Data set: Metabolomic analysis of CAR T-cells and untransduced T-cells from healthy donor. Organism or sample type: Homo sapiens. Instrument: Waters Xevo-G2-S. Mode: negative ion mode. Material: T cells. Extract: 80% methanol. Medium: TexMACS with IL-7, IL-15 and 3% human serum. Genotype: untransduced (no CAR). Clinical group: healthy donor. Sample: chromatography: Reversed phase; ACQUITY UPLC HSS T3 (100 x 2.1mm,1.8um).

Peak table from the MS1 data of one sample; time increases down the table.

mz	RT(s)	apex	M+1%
492.918	1094	4.2e3	-
668.865	1095	7.5e3	-
409.192	1095	4.9e3	-
478.863	1095	4.2e3	-
599.898	1095	4.0e3	-
100.936	1095	3.9e3	-
269.140	1096	1.5e4	-
665.145	1096	7.7e3	-
928.866	1096	7.1e3	-
379.937	1096	4.6e3	-
1085.174	1096	4.3e3	-
653.481	1097	1.5e4	50
239.073	1097	5.5e3	-
395.185	1097	4.1e3	-
855.109	1097	3.8e3	-
383.332	1098	7.0e3	-
460.944	1098	6.1e3	-
310.185	1098	4.6e3	-
1027.195	1099	8.4e3	-
796.826	1099	5.0e3	-
330.910	1099	4.3e3	-
424.934	1099	4.3e3	-
361.178	1099	4.1e3	-
465.344	1100	4.4e3	-
441.271	1100	4.3e3	-
525.827	1101	1.7e4	-
258.925	1101	7.4e3	-
195.059	1101	5.3e3	-
662.837	1101	5.0e3	-
1025.191	1102	7.5e3	-
425.378	1102	6.1e3	-
493.386	1102	4.7e3	-
1086.167	1103	4.0e3	-
605.143	1103	3.9e3	-
523.832	1104	3.9e3	-
381.170	1104	3.7e3	-
462.895	1105	9.7e3	-
802.587	1105	7.0e3	-
328.194	1105	4.5e3	-
197.032	1105	4.3e3	-
323.178	1105	4.3e3	-
249.158	1105	3.9e3	-
977.062	1106	4.1e3	-
666.557	1107	5.6e3	-
669.542	1107	4.9e3	-
379.933	1107	4.0e3	-
195.060	1108	5.1e3	-
558.933	1108	5.1e3	-
383.366	1109	1.4e4	29
651.894	1109	5.6e3	-
355.171	1110	5.2e3	-
194.926	1110	4.6e3	-
451.348	1110	4.4e3	-
983.004	1110	4.1e3	-
184.021	1110	4.1e3	-
683.499	1111	5.2e3	-
355.168	1111	3.9e3	-
873.331	1112	3.3e4	46
459.342	1112	1.2e4	35
433.143	1113	3.0e4	-
530.885	1113	1.0e4	-
1085.164	1113	4.2e3	-
510.895	1114	6.4e3	-
1058.827	1114	4.2e3	-
621.327	1116	7.6e3	-
909.062	1116	3.9e3	-
196.029	1116	3.8e3	-
1085.173	1116	3.7e3	-
637.113	1117	1.7e4	23
855.102	1117	3.8e3	-
569.123	1118	2.5e4	-
183.018	1119	3.3e4	-
593.817	1119	6.7e3	-
864.812	1119	3.8e3	-
501.133	1122	3.0e4	22
854.860	1122	1.4e4	-
705.102	1122	1.4e4	24
699.085	1122	7.2e3	-
767.074	1122	6.0e3	-
317.964	1122	5.5e3	-
396.232	1122	4.9e3	-
662.838	1122	4.9e3	-
855.102	1122	4.4e3	-
903.051	1122	4.3e3	-
409.190	1122	4.3e3	-
1025.287	1122	4.2e3	-
830.627	1122	3.7e3	-
922.849	1123	9.1e3	-
368.908	1123	6.9e3	-
909.072	1123	4.9e3	-
770.890	1123	4.2e3	-
841.082	1124	8.2e3	-
570.128	1124	5.3e3	-
661.807	1124	5.0e3	-
870.833	1124	4.9e3	-
773.091	1125	1.0e4	-
367.152	1125	8.8e3	-
572.452	1125	6.7e3	-
719.885	1125	3.9e3	-
1045.092	1127	6.8e3	-
808.863	1127	4.7e3	-
786.870	1128	2.3e4	14
232.106	1128	2.1e4	-
434.147	1128	6.7e3	-
835.065	1128	5.6e3	-
996.856	1128	4.6e3	-
479.374	1128	4.0e3	-
990.839	1129	6.3e3	-
333.147	1129	6.2e3	-
274.895	1129	5.8e3	-
462.181	1129	3.9e3	-
258.159	1131	1.0e4	-
468.914	1131	4.7e3	-
377.172	1131	4.2e3	-
395.185	1133	4.0e3	-
469.173	1133	3.9e3	-
428.956	1134	9.5e3	-
699.087	1135	7.1e3	-
187.949	1136	3.8e3	-
394.905	1137	2.3e4	-
381.246	1137	1.4e4	-
362.954	1137	1.3e4	-
417.226	1137	9.3e3	-
192.936	1137	8.5e3	-
190.935	1138	2.2e4	-
226.974	1138	2.1e4	-
780.852	1138	1.3e4	-
326.915	1138	1.3e4	-
294.964	1138	1.2e4	-
328.915	1138	1.0e4	-
631.096	1138	9.5e3	-
728.835	1138	9.4e3	-
628.897	1138	8.8e3	-
848.838	1138	7.6e3	-
603.562	1138	7.0e3	-
916.830	1138	5.0e3	-
558.932	1138	4.7e3	-
228.972	1138	3.7e3	-
121.035	1139	1.9e4	-
249.160	1139	1.0e4	-
185.015	1139	4.4e3	-
600.390	1140	3.2e4	41
712.862	1140	2.2e4	-
660.846	1140	1.4e4	-
662.843	1140	6.1e3	-
180.928	1140	5.0e3	-
158.985	1151	3.6e4	17
644.874	1151	3.3e4	9
132.874	1151	2.5e4	-
524.867	1151	2.1e4	-
592.855	1151	1.6e4	-
458.878	1151	1.2e4	-
563.106	1151	1.2e4	-
136.868	1151	1.0e4	-
492.915	1151	9.0e3	-
114.994	1151	7.5e3	-
719.135	1151	4.7e3	-
231.947	1151	4.5e3	-
286.977	1151	4.1e3	-
411.147	1151	3.9e3	-
134.871	1152	2.6e4	-
495.116	1152	2.3e4	26
456.877	1152	2.2e4	-
774.834	1152	1.9e4	-
473.299	1152	1.8e4	34
554.887	1152	1.8e4	-
722.816	1152	1.4e4	-
388.887	1152	1.3e4	-
622.875	1152	1.2e4	-
424.927	1152	1.1e4	-
656.826	1152	1.0e4	-
842.822	1152	8.4e3	-
543.198	1152	8.2e3	-
356.935	1152	8.1e3	-
528.855	1152	8.0e3	-
693.067	1152	8.0e3	-
572.868	1152	7.8e3	-
610.933	1152	7.6e3	-
583.154	1152	7.6e3	-
645.121	1152	7.1e3	-
790.808	1152	7.1e3	-
577.121	1152	7.0e3	-
713.109	1152	6.7e3	-
651.144	1152	6.6e3	-
761.057	1152	6.2e3	-
724.816	1152	6.1e3	-
537.161	1152	5.9e3	-
611.188	1152	5.4e3	-
234.002	1152	4.6e3	-
809.136	1152	4.5e3	-
667.124	1152	4.4e3	-
418.988	1152	3.9e3	-
513.327	1152	3.8e3	-
586.839	1153	3.3e4	-
654.828	1153	2.3e4	-
836.807	1153	1.3e4	-
509.131	1153	1.3e4	-
784.791	1153	1.1e4	-
526.859	1153	8.9e3	-
684.848	1153	8.0e3	-
161.954	1153	7.6e3	-
537.164	1153	6.1e3	-
591.138	1153	5.7e3	-
318.908	1153	5.5e3	-
443.100	1153	5.2e3	-
604.808	1153	5.1e3	72
672.796	1153	5.1e3	-
781.106	1153	5.0e3	-
741.147	1153	4.8e3	-
670.796	1153	4.7e3	-
219.995	1153	4.5e3	-
323.179	1153	4.0e3	-
488.901	1153	4.0e3	-
768.818	1154	2.5e4	-
486.897	1154	2.0e4	-
322.899	1154	1.9e4	-
716.803	1154	1.5e4	-
625.078	1154	1.3e4	-
523.148	1154	1.2e4	-
794.765	1154	6.5e3	-
262.943	1154	5.7e3	-
914.754	1154	4.3e3	-
511.087	1154	4.1e3	-
418.909	1155	3.3e4	22
455.158	1155	2.8e4	21
518.851	1155	2.4e4	-
319.902	1155	1.7e4	-
762.799	1155	1.7e4	-
392.867	1155	1.6e4	-
830.790	1155	1.2e4	-
616.861	1155	1.1e4	-
585.122	1155	1.0e4	-
515.166	1155	9.4e3	-
788.767	1155	8.8e3	-
778.779	1155	7.3e3	-
704.807	1155	7.3e3	-
544.866	1155	7.2e3	-
846.762	1155	6.7e3	-
260.923	1155	6.4e3	-
449.864	1155	6.3e3	-
755.042	1155	6.2e3	-
898.779	1155	6.1e3	-
164.976	1155	6.0e3	-
599.133	1155	5.6e3	-
653.110	1155	5.3e3	-
376.905	1155	4.9e3	-
740.897	1155	4.7e3	-
573.063	1155	4.4e3	-
823.030	1155	4.4e3	-
134.966	1155	4.0e3	-
116.992	1156	3.6e4	-
450.861	1156	3.1e4	-
441.142	1156	2.9e4	26
132.987	1156	2.6e4	-
438.875	1156	2.4e4	-
147.004	1156	2.4e4	-
557.089	1156	2.3e4	23
542.944	1156	2.3e4	-
178.956	1156	2.1e4	-
520.852	1156	2.0e4	-
648.814	1156	1.9e4	-
276.906	1156	1.8e4	-
588.839	1156	1.7e4	-
321.910	1156	1.6e4	-
452.864	1156	1.6e4	-
694.809	1156	1.4e4	-
580.826	1156	1.4e4	-
574.849	1156	1.4e4	-
469.174	1156	1.3e4	-
658.809	1156	1.3e4	-
571.104	1156	1.2e4	-
548.869	1156	1.2e4	-
720.781	1156	1.1e4	-
650.814	1156	1.1e4	-
606.833	1156	1.0e4	-
636.823	1156	1.0e4	-
674.773	1156	9.6e3	-
736.763	1156	8.7e3	-
348.952	1156	8.7e3	-
718.802	1156	8.6e3	-
672.905	1156	6.8e3	-
582.829	1156	6.7e3	-
606.788	1156	6.5e3	-
536.827	1156	6.2e3	-
856.751	1156	6.1e3	-
639.094	1156	6.0e3	-
687.047	1156	5.4e3	-
150.959	1156	5.0e3	-
391.011	1156	4.8e3	-
310.185	1156	4.7e3	-
620.808	1156	4.6e3	-
924.724	1156	4.5e3	-
215.990	1156	4.4e3	-
662.830	1156	4.2e3	-
824.767	1156	4.0e3	-
237.124	1157	2.7e4	14
506.859	1157	1.9e4	-
590.828	1157	1.8e4	-
522.837	1157	1.8e4	-
324.881	1157	1.5e4	-
328.894	1157	1.3e4	-
278.919	1157	1.2e4	-
458.867	1157	1.2e4	-
568.834	1157	1.2e4	-
390.880	1157	1.1e4	-
476.876	1157	1.1e4	-
652.801	1157	1.0e4	-
261.049	1157	9.8e3	-
538.842	1157	8.6e3	-
468.843	1157	8.1e3	-
408.886	1157	7.6e3	-
668.788	1157	7.5e3	-
642.830	1157	7.2e3	-
598.815	1157	6.8e3	-
710.801	1157	6.4e3	-
804.735	1157	5.8e3	-
392.903	1157	5.6e3	-
406.883	1157	5.6e3	-
464.885	1157	5.2e3	-
602.807	1157	5.1e3	-
451.871	1157	4.9e3	-
742.761	1157	4.8e3	-
734.782	1157	4.6e3	-
676.778	1157	4.3e3	-
275.908	1157	4.0e3	-
330.851	1158	1.8e4	-
454.850	1158	1.2e4	-
594.838	1158	1.0e4	-
330.891	1158	6.7e3	-
530.823	1158	6.3e3	-
232.901	1158	6.0e3	-
534.819	1158	5.9e3	-
598.805	1158	5.8e3	-
246.895	1158	5.6e3	-
412.909	1158	5.3e3	-
398.840	1158	5.0e3	-
810.735	1158	4.4e3	-
532.875	1158	4.1e3	-
614.792	1159	5.2e3	-
129.982	1159	4.9e3	-
376.894	1159	4.1e3	-
204.964	1160	1.9e4	-
460.861	1160	1.3e4	-
230.899	1160	6.6e3	-
282.945	1160	6.1e3	-
612.806	1160	4.9e3	-
472.847	1160	4.1e3	-
200.888	1161	2.2e4	-
497.962	1161	1.6e4	-
581.140	1161	1.4e4	22
172.976	1161	7.6e3	-
649.130	1161	7.3e3	-
167.000	1161	6.9e3	-
287.131	1161	5.0e3	-
404.854	1161	4.8e3	-
136.989	1162	3.0e4	-
244.980	1162	1.4e4	-
268.878	1162	1.3e4	-
270.980	1162	8.2e3	-
224.973	1162	8.1e3	-
268.912	1162	6.5e3	-
145.944	1162	5.9e3	-
192.931	1162	5.6e3	-
262.939	1162	4.1e3	-
280.994	1162	3.7e3	-
255.098	1163	2.3e4	28
152.985	1163	1.8e4	-
154.980	1163	1.7e4	-
198.973	1163	1.6e4	-
162.989	1163	1.3e4	-
193.000	1163	1.2e4	-
158.957	1163	1.1e4	-
254.947	1163	9.4e3	-
587.158	1163	8.3e3	-
268.960	1163	6.3e3	-
191.925	1163	5.8e3	-
314.919	1163	4.8e3	-
346.892	1163	4.8e3	-
286.922	1163	4.4e3	-
136.952	1163	4.4e3	-
262.107	1163	4.0e3	-
312.923	1163	3.9e3	-
249.090	1164	3.4e4	26
241.082	1164	3.0e4	31
280.948	1164	1.7e4	-
184.011	1164	1.4e4	-
170.977	1164	7.0e3	-
320.964	1164	5.4e3	-
140.966	1164	5.1e3	-
216.929	1164	4.8e3	-
533.183	1164	4.0e3	-
247.082	1164	4.0e3	-
256.098	1164	3.9e3	-
497.185	1165	1.7e4	25
195.058	1165	1.6e4	-
208.931	1165	1.0e4	-
793.300	1165	7.3e3	55
541.914	1165	6.8e3	-
287.048	1165	6.1e3	-
242.007	1165	6.1e3	-
